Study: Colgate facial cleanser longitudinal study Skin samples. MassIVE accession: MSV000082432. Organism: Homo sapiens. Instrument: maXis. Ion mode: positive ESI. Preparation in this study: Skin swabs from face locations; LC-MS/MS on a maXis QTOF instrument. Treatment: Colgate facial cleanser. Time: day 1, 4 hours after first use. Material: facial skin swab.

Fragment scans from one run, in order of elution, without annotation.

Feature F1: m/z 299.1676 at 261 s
299.1652:999 281.1071:80 279.1793:80 265.1753:57 257.2337:107 257.1789:68 257.0432:76 239.2443:107 234.0772:49 221.1941:82 184.0684:58 181.0019:61 177.1217:61 169.1239:55 163.0499:80 145.1118:55 135.1131:75 123.0411:90

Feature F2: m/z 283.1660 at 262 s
283.1634:999 281.1608:69 266.1501:71 265.2783:93 195.1185:65 189.1265:368 183.1085:65 173.1491:71 166.1229:61 163.1014:67 149.1344:128 145.0943:62 141.0939:72 133.0624:65 111.0832:81 107.0477:720 101.0552:69 99.0427:74

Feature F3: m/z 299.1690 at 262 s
297.2384:428 297.1978:410 283.2252:473 281.2161:517 280.2154:999 279.1402:392 275.2377:642 269.0724:571 267.2701:633 265.1898:607 257.2610:508 243.0722:375 239.2534:357 231.0590:607 217.1266:437 169.0986:517 107.0810:821 93.0752:526

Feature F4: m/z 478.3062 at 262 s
476.2666:365 475.2743:999 459.2797:510 443.2727:967 441.2550:365 436.1781:408 347.1328:575 339.2755:360 325.1771:435 308.1438:446 293.1709:365 205.1589:371 193.1425:381 186.1072:365 179.0742:494 133.1064:435 121.1131:435 81.0669:376

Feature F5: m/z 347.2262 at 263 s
347.2276:558 345.1279:257 323.1463:203 311.2138:248 293.2179:245 293.1941:248 292.1995:212 291.2126:203 291.1742:197 274.1975:239 273.1907:999 205.1540:212 194.1305:215 193.1081:209 171.1060:203 167.1124:218 122.0655:197 111.0809:253

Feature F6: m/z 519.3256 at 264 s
519.3259:999 517.3259:342 517.2845:226 467.3069:105 465.2907:87 457.2322:103 443.2067:85 330.1613:112 323.1809:75 279.1568:76 253.1378:74 219.1307:70 205.1292:68 190.1431:92 190.1107:80 148.1216:69 115.1161:99 81.0582:87

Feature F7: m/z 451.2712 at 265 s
451.2656:999 449.2480:455 449.1699:106 392.1216:121 382.2684:116 352.1759:112 337.2122:92 335.1851:127 307.1450:132 301.2144:123 299.1352:187 253.1971:92 251.1275:100 191.1021:151 173.1371:121 165.0938:134 163.1047:102 135.0760:90

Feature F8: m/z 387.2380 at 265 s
387.2401:999 385.2550:201 371.2405:245 368.2314:164 333.2478:314 331.1789:166 271.1825:226 247.0948:187 245.1398:159 229.1409:272 211.1292:178 190.1082:180 189.1099:427 177.1109:196 161.0898:245 153.0540:164 149.1369:159 109.1034:198

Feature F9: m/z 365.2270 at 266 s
365.2267:264 363.2076:84 349.2202:45 348.2243:182 347.2190:502 333.1270:40 274.1852:155 273.1825:999 249.1426:72 246.1868:54 245.1890:115 239.1321:39 207.1705:49 189.1561:43 174.1191:44 168.0700:44 167.0675:99 91.0528:61

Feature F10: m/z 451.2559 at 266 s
451.2584:999 449.2431:436 433.2633:145 413.1185:98 386.1445:98 351.2166:127 351.1680:117 265.1109:131 249.1401:113 216.1375:104 211.1206:105 184.0643:133 181.0810:114 161.0900:102 149.1331:98 135.0760:120 125.0933:108 103.0484:111

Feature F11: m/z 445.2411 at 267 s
427.2142:894 426.2091:608 425.2778:669 409.2484:616 323.1931:586 291.1949:571 281.1436:616 272.1373:646 258.1403:706 257.1466:684 245.1337:834 239.1321:999 235.1736:729 227.1371:646 201.1110:864 173.1326:961 121.0367:654 101.0250:721

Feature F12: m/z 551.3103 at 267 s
549.3936:666 549.3147:752 549.2887:999 548.3368:904 533.2589:576 519.3203:366 411.2724:366 395.0820:471 359.1291:423 346.2852:366 341.1728:362 279.1659:471 251.1449:600 249.1677:366 215.1413:362 209.0652:395 183.1081:376 137.0521:438

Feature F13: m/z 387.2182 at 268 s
387.2155:999 371.3229:58 371.1838:57 369.2414:88 369.1102:62 305.2095:58 284.0960:57 251.1336:61 211.1284:64 201.1160:59 177.1185:59 167.0662:107 162.1360:62 129.1085:62 119.0808:60 111.1142:62 109.0931:70 109.0724:56

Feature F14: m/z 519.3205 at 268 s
519.3166:999 517.2899:905 517.2175:214 503.3205:243 501.2938:224 409.2765:282 363.1638:347 311.1616:282 307.1886:221 279.1619:269 217.1306:282 204.1271:221 177.1115:279 167.0780:273 159.0598:211 127.1124:328 121.1093:298 110.0542:237

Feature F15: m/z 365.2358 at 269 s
365.2336:340 363.2563:100 363.2264:197 349.2363:131 348.2327:352 347.2323:999 331.2380:115 330.2249:122 312.2235:106 293.1278:154 273.1896:784 267.1552:108 265.1477:134 201.1658:96 193.1563:106 183.0792:96 167.0717:129 123.0880:116

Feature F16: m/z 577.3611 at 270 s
577.3574:235 575.3542:114 575.3244:108 575.2935:73 521.2942:77 415.1679:80 291.1650:82 290.1782:233 289.1963:999 277.1966:98 272.1923:101 272.1577:81 271.1852:982 267.1642:75 253.1812:106 189.1814:156 189.1636:96 109.1092:82

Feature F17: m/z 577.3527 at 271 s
577.3481:999 575.3898:223 575.3278:390 574.3439:190 405.2433:186 364.2290:182 361.1149:165 353.2073:172 311.1636:186 289.1858:741 271.1720:388 257.1549:174 210.1513:165 181.0897:202 181.0553:190 167.1100:165 143.1058:294 127.1141:159

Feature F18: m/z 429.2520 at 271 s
429.2579:999 412.2347:470 411.2888:377 411.2322:470 395.2848:880 395.2387:305 377.2712:550 313.2056:339 267.1990:309 265.1504:500 239.1750:377 227.1273:326 202.1581:372 179.1054:322 165.0552:563 127.1106:436 109.0618:432 97.0610:309

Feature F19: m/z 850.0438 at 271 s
850.0453:399 808.9728:105 808.3048:90 807.9904:999 675.9915:187 655.9732:126 475.2227:86 405.2214:81 359.9406:68 339.1831:87 276.9901:82 207.0669:100 195.1012:83 193.0816:77 191.1457:84 177.0562:85 167.1139:87 161.0528:80

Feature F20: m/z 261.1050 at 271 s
261.1088:999 233.0588:120 231.1458:171 217.1233:207 215.0944:98 206.1671:136 206.0845:112 201.1648:201 201.1417:120 189.1331:150 187.1366:33 179.1385:125 177.1142:120 149.0964:82 121.1048:191 107.0701:193

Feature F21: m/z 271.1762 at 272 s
271.1724:999 256.1547:28 255.1535:69 254.2531:77 253.1749:138 237.1867:73 235.2087:55 224.1592:83 213.1160:117 211.2002:61 195.1339:58 173.1294:88 169.0616:105 167.1082:70 119.0592:86 117.0577:80 111.0744:90 95.0868:70

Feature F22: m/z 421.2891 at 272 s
421.2927:999 419.2722:397 403.2876:126 385.2091:87 338.1396:83 305.2307:87 303.1610:83 257.1826:121 239.1540:97 233.1155:83 217.1429:97 209.1219:77 207.1037:87 195.0672:87 194.1176:91 192.0734:80 177.0585:126 156.0844:76

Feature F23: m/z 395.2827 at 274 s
393.2891:461 393.2169:941 377.2488:999 376.2309:572 375.2676:451 360.2958:427 359.2518:408 358.1733:504 295.1925:384 233.1469:374 228.1435:471 211.1769:543 207.1148:374 191.1645:374 155.0959:389 147.1168:384 125.0963:384 81.0662:384

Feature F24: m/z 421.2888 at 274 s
419.3148:874 419.2634:978 419.2274:985 419.2006:999 401.2720:562 363.2434:500 357.2959:500 321.1539:479 278.1187:500 257.2048:451 241.2129:472 234.1364:625 204.1234:486 193.1602:451 181.0620:465 176.1310:451 135.1290:479 104.0622:500

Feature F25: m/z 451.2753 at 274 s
451.2744:429 449.2868:810 449.2496:999 449.1788:168 435.2406:176 433.3124:292 347.1828:216 277.1700:178 267.1393:151 263.2142:151 251.0979:178 241.1442:199 211.1208:203 167.0912:153 123.0838:166 121.0488:238 115.0835:168 109.0918:166

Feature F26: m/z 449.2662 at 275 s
449.2660:999 447.2722:214 447.2589:203 431.2422:126 429.2514:96 394.2548:66 386.2805:100 377.1891:78 277.1333:81 255.1408:101 249.1431:69 233.2001:62 149.0637:86 139.0483:74 126.0995:64 125.1090:72 114.0668:66 110.0754:65

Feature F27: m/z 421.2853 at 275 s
419.2737:716 404.2468:393 403.2794:500 402.2717:256 385.2464:270 380.2517:253 317.1902:333 293.1859:213 247.0994:273 245.1541:243 240.2349:999 186.0841:260 182.0981:250 151.0725:206 122.0827:250 121.0455:330 105.0718:296 103.0565:233

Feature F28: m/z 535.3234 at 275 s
535.3222:999 533.3065:643 519.2938:169 517.2615:157 489.2346:152 477.2737:290 437.2710:161 393.2179:210 344.1947:161 333.2009:186 311.1288:193 281.0859:174 273.1843:176 267.1541:220 251.1710:186 251.1271:203 165.0961:229 121.0964:207

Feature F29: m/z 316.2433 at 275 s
316.2406:999 299.1706:208 297.2027:268 281.1494:150 263.1959:173 257.1924:158 237.2297:180 217.0875:188 202.0997:165 201.0656:148 193.1228:135 165.1216:145 161.0484:178 149.0626:966 141.0944:138 129.0880:155 95.0846:153 83.0517:145

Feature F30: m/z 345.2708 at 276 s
343.2947:161 327.2694:64 311.2209:44 309.2065:93 285.2165:66 242.2343:57 241.2324:172 240.2295:680 231.1077:45 229.1369:56 227.2188:211 226.2133:999 217.1915:44 217.1466:49 177.1297:57 169.0878:40 163.0762:139 93.0678:54

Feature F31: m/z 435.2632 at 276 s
433.2571:999 433.2026:371 417.2487:193 415.2607:321 399.2378:358 319.1791:524 245.1341:457 229.1541:587 228.1485:217 227.1375:290 177.1309:177 175.0827:196 146.1223:201 126.1045:243 109.0981:457 95.0827:177 95.0560:209 94.0701:188

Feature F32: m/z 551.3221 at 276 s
549.3748:459 549.3454:431 549.2964:999 515.2883:181 495.3105:163 472.2864:204 453.2045:183 418.2596:141 393.2074:141 336.1824:157 266.1444:150 265.1499:205 251.1642:166 237.1683:194 199.1505:170 183.1037:220 179.1143:180 161.0998:154

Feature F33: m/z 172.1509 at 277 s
172.1510:999 168.1440:343 156.1439:407 129.1208:175 128.1028:673 125.0941:242 114.0815:242 109.0986:168 101.0907:168

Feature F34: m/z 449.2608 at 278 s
449.2631:999 431.2570:177 430.2601:156 413.2343:129 394.2930:146 341.1085:146 309.1975:187 293.1695:214 291.1637:177 263.0735:169 225.1449:161 215.0232:149 194.0888:189 149.0229:131 137.0598:154 121.1027:146 111.0771:179 95.0516:217

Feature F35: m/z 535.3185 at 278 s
533.2882:282 515.3041:218 501.3566:350 457.2003:278 394.2246:250 383.2478:250 382.2529:274 381.2360:443 240.2309:999 231.1736:266 193.1275:238 193.0834:407 185.1304:266 184.0688:266 173.0962:234 166.0747:238 137.0598:318 125.0929:306

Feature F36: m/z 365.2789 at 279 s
365.2815:999 345.2749:15 337.1102:17 322.2032:14 321.2942:36 308.2744:34 307.2747:311 263.2188:24 262.2191:153 241.2351:22 240.2316:119 236.0850:14 183.1752:14 171.0606:16 167.0696:14 139.1170:19 126.0534:28 85.0627:15

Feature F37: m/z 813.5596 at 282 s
345.3261:36 344.2935:205 344.2452:45 343.2952:807 343.2464:93 343.1099:26 292.2179:28 242.1747:25 241.2313:181 241.1988:34 240.2298:999 239.1748:35 227.1141:25 219.0903:26 193.0852:25 187.0928:26 174.9934:31 95.0601:23

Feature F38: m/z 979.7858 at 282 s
686.5920:208 685.6245:127 685.5844:157 613.3359:28 500.2046:32 449.2677:29 366.2698:26 365.2823:59 345.3163:29 344.2981:126 343.2982:475 243.2264:32 241.2376:233 241.1343:29 240.2330:999 231.0707:27 229.1574:32 189.1326:29

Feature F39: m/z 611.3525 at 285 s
573.3287:30 351.1524:40 335.1912:32 335.1696:43 319.1693:49 318.2257:32 318.1758:135 317.1739:999 315.1889:37 314.1796:64 313.2238:27 300.1668:66 299.1636:214 291.1946:38 267.2077:30 209.1226:39 187.1238:30 175.1139:37

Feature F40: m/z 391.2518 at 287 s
375.2464:166 374.2383:300 373.2434:999 371.2254:189 349.1054:274 333.1387:214 299.2141:328 252.9819:147 217.1862:299 205.1329:207 202.1380:187 199.1104:232 188.1655:143 173.1355:147 109.1032:158 103.0830:185 99.0502:151 97.1100:296

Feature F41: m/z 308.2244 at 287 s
291.1914:601 289.1809:994 277.1269:980 255.0963:502 247.1763:413 235.0822:546 229.0794:679 196.0845:443 175.1105:728 165.0924:472 163.0742:507 162.0668:999 161.1006:517 137.0603:502 131.0826:408 113.0480:433 107.0476:463 93.0706:507

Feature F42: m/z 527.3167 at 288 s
525.3213:616 509.3096:455 507.3884:388 507.2672:460 401.2641:450 352.2188:400 322.2603:422 265.1816:427 257.0668:400 249.1099:383 222.1651:388 193.1572:400 183.1133:394 147.1164:416 143.1082:705 109.0672:677 101.0624:999 83.0498:460

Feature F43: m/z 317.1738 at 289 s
317.1712:772 315.1785:393 299.2368:276 299.1638:999 279.1905:393 277.2074:251 273.2288:195 251.1967:244 235.0860:142 206.1871:298 201.1203:205 179.0813:301 159.0869:418 151.0954:251 150.0652:404 149.0606:188 147.1045:283 95.0477:174

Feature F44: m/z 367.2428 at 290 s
367.2439:999 365.2390:76 365.2036:144 365.1454:42 350.2648:94 349.1451:34 347.2425:47 347.1829:57 333.2060:36 307.2778:46 261.1211:37 229.1703:48 215.1715:32 183.1308:38 167.1016:39 156.0738:34 153.0907:42 111.0800:35

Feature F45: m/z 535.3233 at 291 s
533.3485:920 533.3049:908 533.2698:539 516.3356:454 497.2797:500 465.2853:426 435.2418:477 402.2489:431 309.1591:534 293.1985:511 245.1530:579 239.1396:403 227.1306:415 184.0669:999 166.1006:415 157.1301:415 104.1079:471 100.1157:431

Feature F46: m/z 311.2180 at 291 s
309.2347:214 309.1533:999 295.2198:250 293.2018:344 279.1600:271 277.2196:264 267.0914:241 229.0891:224 215.1002:230 203.1829:230 192.0827:338 191.1751:277 186.0901:217 179.1543:257 172.1119:241 167.1334:227 99.0416:351 97.0989:264

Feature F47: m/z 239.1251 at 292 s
239.1221:999 222.1846:83 221.1946:261 221.1426:112 215.0213:125 163.0778:261 157.0861:120 141.1426:144 127.0708:235 105.0337:178 81.0651:127

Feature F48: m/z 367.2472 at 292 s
365.2335:338 351.2884:409 350.2842:842 350.2654:847 348.2003:323 347.2103:528 329.2170:362 255.1964:328 237.1249:381 197.1089:333 195.1138:471 183.0621:485 175.1093:347 145.1025:338 125.0954:999 119.0814:533 111.0820:618 99.0438:376

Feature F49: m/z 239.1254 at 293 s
239.1220:999 211.2020:74 211.1808:114 211.1582:87 203.1621:159 193.0878:142 185.0462:111 179.1774:163 164.0844:163 163.0758:336 152.1167:165 137.1292:142 126.0646:157 123.0773:107 113.0903:95 105.0356:147 97.0975:118 95.0836:229

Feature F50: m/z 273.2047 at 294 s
259.0408:80 256.2568:236 240.2167:177 237.1455:135 232.0596:201 199.2221:253 189.1244:194 183.0998:132 181.1639:271 181.0607:232 175.1387:187 168.1070:205 143.0984:139 118.0550:66 117.0526:999 104.1186:194 104.0731:375 85.0606:264

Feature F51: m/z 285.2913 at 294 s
285.2928:999 241.2374:58 240.2346:441 183.1764:11

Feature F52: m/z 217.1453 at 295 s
217.1427:403 204.1261:314 203.1226:999 202.9443:58 201.0477:141 189.1126:336 171.0990:166 154.0958:51 153.0925:275 135.0804:51 126.0960:131 125.0995:160 123.1153:106 111.0647:183

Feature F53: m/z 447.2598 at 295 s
445.3166:237 429.2510:685 390.2191:170 373.2002:170 279.2345:201 260.1544:185 259.1533:664 246.1329:180 245.1439:844 227.1294:999 225.1224:173 213.1451:170 203.1434:304 191.1107:214 174.1351:219 171.1004:355 136.0866:178 121.0936:227

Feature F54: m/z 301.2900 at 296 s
283.2466:155 264.2148:165 245.1560:126 241.2487:176 240.2305:999 239.0861:149 227.2099:181 209.1974:137 191.1022:187 189.0275:133 171.1311:133 165.0865:155 164.1403:165 163.0794:171 141.0857:167 111.0383:176 107.0651:233 95.0482:142

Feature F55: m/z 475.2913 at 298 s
473.3010:508 473.2699:693 473.2488:572 459.3322:999 441.3200:387 439.2900:387 437.2520:554 344.2074:393 231.1486:439 227.1260:508 201.1441:410 189.1022:451 185.1436:381 174.1232:462 172.1426:445 172.0499:381 157.0907:485 152.1146:404

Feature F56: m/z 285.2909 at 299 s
243.2367:160 241.2399:138 240.2264:999 233.1987:88 221.2002:87 207.0925:118 201.0603:594 179.1054:94 171.0409:77 169.0956:99 167.0619:81 151.1088:82 127.0855:102 123.1151:124 112.0726:86 101.0580:93 97.1018:140 85.0959:93

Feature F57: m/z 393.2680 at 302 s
391.2260:137 391.1938:131 377.2721:143 376.2617:241 375.2614:999 359.2673:144 307.2212:136 303.2221:124 302.2228:588 301.2222:792 273.2241:295 201.1631:139 183.1164:129 159.1209:155 153.0892:133 150.0248:114 135.1252:132 125.0964:229

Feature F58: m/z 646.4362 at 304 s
643.3675:268 629.4149:325 527.3259:250 415.2271:235 349.1188:256 316.2871:295 277.2168:253 265.1857:235 227.0907:259 203.1494:292 191.1110:241 190.1220:229 189.1286:298 184.0806:238 172.1479:361 171.1386:999 135.1162:229 125.0889:232

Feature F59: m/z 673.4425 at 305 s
567.3614:203 371.2024:193 284.2866:208 284.1935:183 261.1374:180 244.1836:180 235.1326:188 227.1250:231 223.1138:198 219.0904:211 189.1058:290 187.1309:211 177.1138:262 172.1436:292 171.1371:999 139.0922:211 137.0876:178 133.0826:236

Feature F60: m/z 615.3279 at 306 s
613.3646:35 613.3347:29 535.3647:42 350.2372:33 341.1342:35 320.1738:47 320.1390:28 319.1562:171 305.2094:38 279.2328:32 240.2048:140 239.1985:999 219.0753:35 207.1416:30 191.1429:29 183.1060:38 153.0805:29 125.1334:32
